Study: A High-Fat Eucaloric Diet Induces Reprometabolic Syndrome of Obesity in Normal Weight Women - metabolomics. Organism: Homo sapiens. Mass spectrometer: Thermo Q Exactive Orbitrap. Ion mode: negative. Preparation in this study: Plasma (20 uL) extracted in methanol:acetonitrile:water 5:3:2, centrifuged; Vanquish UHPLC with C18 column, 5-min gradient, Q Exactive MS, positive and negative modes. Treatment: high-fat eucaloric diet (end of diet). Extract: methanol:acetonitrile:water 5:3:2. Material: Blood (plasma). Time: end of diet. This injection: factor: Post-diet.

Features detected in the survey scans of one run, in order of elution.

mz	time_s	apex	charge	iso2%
171.030	180	1.4e5	-	-
711.794	180	1.3e5	-	-
246.100	180	1.3e5	-	-
211.081	180	1.2e5	-	-
132.030	180	1.1e5	-	-
116.034	180	9.7e4	-	-
236.094	180	9.3e4	-	-
110.023	180	8.9e4	-	-
84.008	181	3.7e5	-	-
243.100	181	3.2e5	-	-
187.081	181	3.0e5	-	-
189.089	181	2.4e5	-	-
179.057	181	2.4e5	-	-
834.621	181	2.3e5	-	-
591.464	181	1.9e5	-	-
72.992	181	1.7e5	-	-
123.038	181	1.6e5	-	-
265.121	181	1.2e5	-	-
363.252	181	3.5e5	-	-
349.236	181	2.9e5	-	-
218.104	181	2.2e5	-	-
199.062	181	1.7e5	-	-
294.111	181	1.1e5	-	-
271.095	181	1.1e5	-	-
239.060	181	8.9e4	-	-
156.056	181	4.7e5	-	-
835.533	181	1.4e5	-	-
174.086	181	1.3e5	-	-
116.893	181	1.2e5	-	-
201.097	181	1.2e5	-	-
378.294	181	1.2e5	-	-
389.336	181	1.5e5	-	-
248.080	181	1.3e5	-	-
117.931	181	1.2e5	-	-
389.331	181	7.9e4	-	-
170.071	182	1.4e5	-	-
115.075	182	1.1e5	-	-
185.065	182	9.0e4	-	-
116.934	182	7.5e4	-	-
119.035	182	3.9e5	-	-
282.111	182	1.7e5	-	-
120.043	182	1.5e5	-	-
108.046	182	1.2e5	-	-
172.051	182	1.1e5	-	-
175.081	182	8.8e4	-	-
468.289	182	7.0e4	-	-
637.560	182	1.5e5	-	-
267.233	183	2.2e5	-	-
890.592	183	1.4e5	-	-
362.286	184	1.8e5	-	-
521.388	184	7.5e4	-	-
119.035	184	4.7e5	-	-
131.009	184	2.5e5	-	-
671.351	184	1.7e5	-	-
167.020	184	1.6e5	-	-
178.073	184	1.5e5	-	-
242.105	184	1.4e5	-	-
133.014	184	1.3e5	-	-
852.567	184	1.2e5	-	-
598.371	184	1.2e5	-	-
145.014	184	1.2e5	-	-
76.986	184	1.2e5	-	-
114.008	184	1.1e5	-	-
190.109	184	1.1e5	-	-
317.127	184	1.1e5	-	-
612.332	184	1.1e5	-	-
277.096	184	9.8e4	-	-
802.561	184	9.7e4	-	-
891.595	184	9.3e4	-	-
148.014	184	9.3e4	-	-
207.088	184	9.2e4	-	-
318.122	184	8.5e4	-	-
112.014	184	8.5e4	-	-
309.122	184	8.4e4	-	-
216.052	184	8.1e4	-	-
256.132	184	7.5e4	-	-
175.025	184	7.4e4	-	-
231.089	184	7.0e4	-	-
112.984	184	3.1e5	-	-
293.127	184	2.2e5	-	-
612.386	184	1.6e5	-	-
866.583	184	1.3e5	-	-
117.931	184	1.2e5	-	-
227.201	184	1.1e5	-	-
876.576	184	1.0e5	-	-
277.184	184	1.0e5	-	-
139.061	184	9.2e4	-	-
189.097	184	7.7e4	-	-
389.283	185	1.5e5	-	-
724.529	185	8.0e4	-	-
128.024	185	7.9e4	-	-
273.111	185	7.1e4	-	-
365.219	185	6.7e4	-	-
793.552	185	6.6e4	-	-
329.288	185	1.6e5	-	-
451.325	185	9.1e4	-	-
752.558	185	7.7e4	-	-
493.390	186	2.4e5	-	-
293.180	186	7.7e4	-	-
593.374	186	3.0e5	-	-
